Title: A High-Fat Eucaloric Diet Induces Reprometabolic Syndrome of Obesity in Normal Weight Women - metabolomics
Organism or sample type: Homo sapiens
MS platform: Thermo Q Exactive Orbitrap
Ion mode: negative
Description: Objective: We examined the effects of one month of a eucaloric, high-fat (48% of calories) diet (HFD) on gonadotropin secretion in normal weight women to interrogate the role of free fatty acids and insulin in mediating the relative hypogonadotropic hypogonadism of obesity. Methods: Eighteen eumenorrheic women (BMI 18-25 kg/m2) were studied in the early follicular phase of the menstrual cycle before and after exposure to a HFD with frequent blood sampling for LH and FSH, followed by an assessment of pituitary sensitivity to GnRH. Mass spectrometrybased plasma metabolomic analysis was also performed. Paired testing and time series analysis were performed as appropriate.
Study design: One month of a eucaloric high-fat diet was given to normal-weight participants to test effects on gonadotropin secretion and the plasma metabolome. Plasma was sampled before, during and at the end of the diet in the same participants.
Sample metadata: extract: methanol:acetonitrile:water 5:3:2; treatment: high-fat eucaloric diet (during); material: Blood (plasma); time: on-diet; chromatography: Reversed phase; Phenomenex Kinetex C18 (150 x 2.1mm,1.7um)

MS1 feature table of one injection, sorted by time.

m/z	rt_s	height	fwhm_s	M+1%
123.055	36	1.8e5	4	-
128.045	36	1.7e5	2	-
223.061	36	1.7e5	1	-
157.122	36	1.6e5	12	-
121.039	36	1.5e5	3	-
110.023	36	1.4e5	4	-
198.028	36	1.4e5	2	-
152.886	36	1.3e5	1	-
171.027	36	1.2e5	1	-
157.011	36	1.2e5	1	-
138.889	36	1.1e5	1	-
235.974	36	1.1e5	1	-
443.921	36	9.5e4	3	-
124.039	36	9.4e4	1	-
127.039	36	8.9e4	3	-
150.066	36	8.8e4	4	-
215.936	36	8.7e4	1	-
213.880	36	8.3e4	2	-
119.024	36	8.2e4	6	-
236.971	36	8.1e4	1	-
132.056	36	7.9e4	3	-
171.138	36	7.7e4	2	-
155.045	36	7.7e4	5	-
127.014	36	7.6e4	6	-
118.040	36	7.2e4	3	-
318.016	36	7.1e4	2	-
189.003	36	6.2e4	2	-
220.960	36	6.2e4	1	-
156.998	36	5.7e4	3	-
255.233	36	5.5e4	3	-
138.066	36	5.3e4	1	-
126.055	36	5.0e4	2	-
267.967	36	4.8e4	1	-
151.006	36	4.6e4	2	-
79.029	36	3.6e4	2	-
321.966	36	3.6e5	3	-
143.070	36	1.4e5	4	-
144.011	36	1.4e5	1	-
194.045	36	1.3e5	1	-
323.964	36	1.1e5	2	-
84.989	36	8.4e4	2	-
94.028	36	4.6e4	3	-
630.992	36	4.4e4	2	-
95.979	37	1.4e5	2	-
260.999	37	1.2e5	1	-
383.967	37	1.2e5	4	-
100.984	37	6.7e4	1	-
154.946	37	3.9e4	1	-
172.957	37	3.7e5	2	-
131.070	37	2.5e5	3	-
194.905	37	1.6e5	3	-
76.969	37	1.5e5	2	-
156.066	37	1.1e5	2	-
244.998	37	8.8e4	2	-
96.976	37	8.4e4	2	-
150.022	37	7.1e4	2	-
240.871	37	3.6e4	1	-
287.994	37	3.2e4	3	-
121.028	37	3.0e5	4	-
230.992	37	3.8e4	2	-
203.020	38	3.3e5	2	-
188.002	38	1.8e5	2	-
243.039	38	1.7e5	2	-
205.017	38	1.2e5	2	-
411.004	38	9.5e4	2	-
181.965	38	7.4e4	1	-
206.996	38	6.0e4	1	-
391.033	38	4.3e4	2	-
418.044	38	3.9e4	1	-
146.058	38	2.0e5	2	-
292.059	38	6.6e4	1	-
186.038	38	4.4e4	3	-
253.032	38	3.6e4	2	-
287.086	38	3.5e4	2	-
130.050	38	4.4e5	2	-
204.981	38	3.9e5	2	-
311.110	38	3.9e5	2	17
117.018	38	3.7e5	2	-
223.046	38	3.5e5	2	-
323.110	38	3.4e5	2	-
304.071	38	3.4e5	2	-
213.017	38	3.0e5	2	-
167.043	38	2.7e5	3	-
313.113	38	2.5e5	2	-
120.011	38	1.9e5	3	-
141.018	38	1.5e5	2	-
213.049	38	1.4e5	2	-
347.108	38	9.7e4	2	-
226.057	38	9.1e4	2	-
249.020	38	8.2e4	2	-
218.067	38	6.5e4	2	-
265.021	38	6.2e4	2	-
253.057	38	6.1e4	2	-
274.141	38	5.7e4	2	-
218.997	38	5.6e4	2	-
164.038	38	5.2e4	2	-
168.066	38	4.5e4	2	-
430.064	38	3.7e4	2	-
461.086	38	3.7e4	2	-
156.027	38	3.6e4	2	-
291.014	38	2.9e4	1	-
354.152	39	4.2e5	2	15
358.115	39	4.1e5	1	-
159.029	39	3.5e5	2	-
175.024	39	3.3e5	2	-
95.012	39	2.6e5	2	-
125.023	39	2.5e5	2	-
193.035	39	2.4e5	2	-
310.115	39	2.0e5	2	-
357.104	39	1.6e5	2	-
247.023	39	1.6e5	2	-
299.098	39	1.6e5	2	-
99.007	39	1.4e5	2	-
237.062	39	1.3e5	2	-
381.102	39	1.2e5	3	-
434.107	39	1.2e5	2	-
300.076	39	1.1e5	1	-
222.062	39	1.0e5	2	-
83.012	39	1.0e5	2	-
201.038	39	9.7e4	5	-
355.136	39	9.6e4	2	-
344.075	39	8.9e4	2	-
353.561	39	8.5e4	1	48
271.068	39	8.4e4	2	-
395.096	39	7.8e4	2	-
296.099	39	6.8e4	2	-
97.028	39	6.5e4	2	-
443.593	39	6.3e4	2	-
99.044	39	6.0e4	5	-
464.058	39	5.4e4	1	-
353.062	39	5.2e4	1	-
296.992	39	5.2e4	2	-
107.034	39	5.1e4	2	-
275.018	39	5.1e4	2	-
116.045	39	4.5e4	2	-
180.033	39	4.5e4	2	-
316.117	39	4.1e4	1	-
342.140	39	4.0e4	1	-
267.072	39	3.7e4	1	-
217.048	39	3.5e4	2	-
509.094	39	3.0e4	2	-
282.120	39	2.0e5	1	-
307.115	39	1.5e5	2	-
144.065	39	1.2e5	3	-
157.036	39	1.0e5	2	-
341.109	39	5.7e4	1	-
488.035	39	5.3e4	5	-
207.050	39	4.5e4	2	-
200.054	39	4.2e4	2	-
227.997	39	3.3e4	2	-
115.050	39	3.9e5	2	-
367.106	39	3.8e5	2	14
102.055	39	3.7e5	2	-
151.060	39	1.2e5	2	-
306.168	39	1.1e5	1	-
366.109	39	9.2e4	2	-
261.059	39	8.2e4	3	-
161.893	39	7.9e4	53	-
227.104	39	6.9e4	2	-
176.092	39	6.4e4	1	-
321.081	39	5.8e4	3	-
132.065	39	5.8e4	3	-
261.979	39	4.6e4	4	-
162.076	39	3.9e4	3	-
312.131	39	3.7e4	2	-
144.029	39	3.4e4	5	-
242.052	39	2.8e4	3	-
220.119	40	3.8e5	1	16
206.103	40	2.8e5	2	-
151.039	40	2.0e5	2	-
340.162	40	1.3e5	2	-
196.074	40	9.8e4	2	-
151.025	40	1.9e5	1	-
199.037	40	1.5e5	2	-
146.081	40	4.3e5	2	-
203.001	40	2.9e5	1	-
140.009	40	1.9e5	2	-
194.045	40	1.8e5	1	-
137.023	40	1.3e5	1	-
245.078	40	1.2e5	1	-
79.956	40	1.2e5	2	-
182.045	40	8.5e4	2	-
145.086	40	8.3e4	1	-
184.058	40	6.8e4	1	-
134.027	40	6.1e4	2	-
153.030	40	4.1e4	3	-
155.070	40	3.9e4	4	-
170.080	40	2.7e4	5	-
128.070	41	3.8e5	1	-
279.039	41	1.8e5	1	-
310.151	41	1.7e5	2	-
157.086	41	1.6e5	2	-
159.102	41	1.2e5	1	-
328.108	41	9.9e4	1	-
403.068	41	9.0e4	1	-
156.022	41	7.4e4	3	-
198.075	41	6.9e4	2	-
202.048	41	6.1e4	2	-
221.082	41	3.9e4	2	-
141.055	41	2.7e4	5	-
342.998	41	2.5e4	7	-
130.943	41	4.2e5	2	-
143.915	41	3.0e5	5	-
100.932	41	2.8e5	3	-
346.011	41	2.5e5	8	10
101.059	41	2.0e5	7	-
85.039	41	1.8e5	9	-
304.000	41	1.8e5	8	-
129.091	41	1.5e5	7	-
171.102	41	1.4e5	2	-
160.892	41	1.3e5	50	-
159.893	41	1.3e5	53	-
153.016	41	1.3e5	5	-
116.971	41	1.1e5	3	-
96.976	41	1.1e5	3	-
98.965	41	9.5e4	4	-
241.999	41	8.9e4	8	-
92.927	41	8.0e4	4	-
164.895	41	7.8e4	53	-
171.048	41	7.2e4	3	-
120.055	41	7.0e4	5	-
142.995	41	6.8e4	2	-
283.030	41	6.6e4	3	-
121.030	41	6.3e4	4	-
313.053	41	6.0e4	3	-
93.000	41	5.8e4	2	-
111.055	41	5.3e4	8	-
131.943	41	5.3e4	2	-
160.061	41	5.2e4	9	-
161.099	41	5.1e4	3	-
134.046	41	5.0e4	1	-
334.126	41	5.0e4	2	-
118.968	41	4.7e4	2	-
237.015	41	4.7e4	3	-
205.052	41	4.2e4	3	-
101.932	41	4.0e4	1	-
149.060	41	3.8e4	1	-
132.945	41	3.8e4	1	-
171.077	41	3.6e4	4	-
178.972	41	3.6e4	5	-
139.000	41	3.6e4	5	-
128.971	41	3.5e4	2	-
129.066	41	3.5e4	7	-
152.886	41	3.4e4	7	-
133.040	41	3.4e4	4	-
98.955	41	3.3e4	1	-
174.076	41	3.2e4	4	-
181.000	41	3.1e4	5	-
79.029	41	2.9e4	9	-
99.055	41	2.7e4	7	-
169.017	41	2.7e4	4	-
108.055	41	2.6e4	4	-
159.938	41	2.6e4	5	-
153.066	41	2.5e4	6	-
417.085	41	2.4e4	3	-
67.029	41	2.2e4	6	-
183.077	41	2.1e4	4	-
283.994	42	2.3e5	8	-
381.978	42	2.2e5	9	14
321.966	42	2.0e5	3	-
150.889	42	1.3e5	6	-
331.995	42	1.3e5	9	-
160.935	42	9.6e4	5	-
285.003	42	9.4e4	8	-
158.892	42	7.5e4	53	-
151.050	42	5.5e4	5	-
323.964	42	5.2e4	3	-
154.927	42	5.0e4	4	-
319.008	42	4.9e4	3	-
118.898	42	4.9e4	5	-
141.003	42	4.3e4	4	-
174.886	42	4.2e4	32	-
144.915	42	3.3e4	4	-
509.094	42	3.2e4	2	-
142.019	42	2.8e4	5	-
463.094	42	2.7e4	2	-
403.926	42	4.8e4	10	-
215.010	42	2.0e4	8	-
352.997	42	1.5e4	7	-
135.030	43	4.3e4	4	-
138.986	43	3.3e4	4	-
325.982	43	3.2e4	5	-
316.890	43	2.6e4	6	-
383.988	43	2.4e4	6	-
238.913	43	1.6e4	3	-
252.039	43	1.6e4	5	-
236.992	43	1.3e4	11	-
155.058	43	1.3e4	5	-
108.995	43	3.6e5	5	-
99.005	43	1.1e5	7	-
74.960	43	4.5e4	9	-
96.983	43	3.7e4	44	-
198.954	43	3.4e4	5	-
118.950	43	2.6e4	6	-
109.994	43	2.5e4	5	-
403.959	43	2.4e4	5	-
124.039	43	2.2e4	5	-
115.002	43	2.2e4	34	-
144.974	43	1.9e4	3	-
110.992	43	1.9e4	4	-
369.983	43	1.5e4	13	-
351.013	43	1.4e4	10	-
76.969	44	2.5e5	45	-
96.976	44	1.2e5	5	-
176.043	44	7.7e4	7	-
186.973	44	4.3e4	5	-
187.009	44	3.4e4	9	-
164.956	44	1.6e4	28	-
166.957	44	1.3e4	4	-
148.988	44	6.3e4	5	-
116.923	44	3.2e4	5	-
222.976	44	2.2e4	23	-
129.018	44	2.1e4	8	-
152.970	44	1.7e4	11	-
185.154	44	1.5e4	17	-
122.966	44	1.5e4	5	-
122.032	44	1.4e4	10	-
176.883	44	1.3e4	22	-
213.879	44	1.3e4	3	-
217.854	45	3.8e4	29	-
216.853	46	1.6e5	31	-
196.902	46	3.7e4	40	-
195.905	46	1.9e5	40	-
192.911	46	6.9e4	13	-
168.910	46	2.2e4	41	-
461.965	46	1.9e4	16	-
82.016	46	1.4e4	4	-
132.922	47	2.0e5	18	-
133.922	47	2.2e4	21	-
214.859	47	1.7e4	38	-
196.910	47	1.4e4	10	-
168.077	49	1.9e5	14	-
214.939	49	2.2e4	13	-
200.858	49	2.2e4	16	-
170.079	49	2.0e4	7	-
212.090	49	1.7e4	6	-
127.977	49	1.6e4	16	-
96.976	50	1.1e5	2	-
226.075	50	3.7e4	7	-
210.901	50	1.8e4	11	-
169.080	50	1.8e4	13	-
210.921	51	2.0e4	16	-
174.946	51	1.2e5	32	-
234.872	51	3.5e4	44	-
295.831	51	2.3e4	12	-
196.905	51	2.0e4	10	-
161.011	51	1.8e4	27	-
117.931	52	1.5e4	3	-
116.932	53	5.8e4	43	-
132.953	53	1.9e4	22	-
213.998	53	1.9e4	8	-
230.916	53	1.8e4	33	-
210.931	53	1.5e4	38	-
248.058	53	1.3e4	5	-
136.898	54	1.5e4	13	-
196.885	54	2.8e4	40	-
213.005	55	3.9e4	7	-
174.055	55	3.2e4	7	-
294.831	56	6.7e4	14	-
130.956	56	5.3e4	31	-
208.961	56	2.3e4	15	-
126.904	56	1.7e4	30	-
247.886	56	1.6e4	29	-
131.034	56	1.5e4	8	-
99.990	56	2.2e4	8	-
161.913	57	2.2e4	32	-
130.013	58	2.4e4	39	-
153.018	60	3.1e4	5	-
117.931	61	1.5e4	17	-
176.949	61	1.4e4	33	-
116.923	61	4.6e4	7	-
160.051	61	2.0e4	22	-
159.102	61	1.5e4	11	-
96.976	62	1.3e5	12	-
203.001	62	8.9e4	5	-
141.029	62	6.7e4	37	-
165.041	62	3.5e4	12	-
114.030	62	3.1e4	36	-
168.041	62	3.0e4	44	-
113.071	62	2.4e4	16	-
118.013	62	2.3e4	36	-
160.938	62	2.3e4	37	-
84.021	62	2.1e4	32	-
163.952	62	1.8e4	35	-
123.030	62	1.7e4	20	-
131.035	62	1.6e4	9	-
162.030	62	1.5e4	28	-
157.051	62	1.5e4	18	-
122.035	62	2.3e5	46	6
243.909	62	4.5e4	33	-
116.931	62	3.8e4	45	-
109.003	62	2.5e4	33	-
208.934	62	2.4e4	35	-
94.040	62	1.8e4	37	-
177.041	62	1.5e4	32	-
89.013	62	1.5e4	18	-
239.078	62	1.5e4	26	-
108.027	62	1.4e4	34	-
125.054	62	1.4e4	23	-
192.077	62	1.4e4	18	-
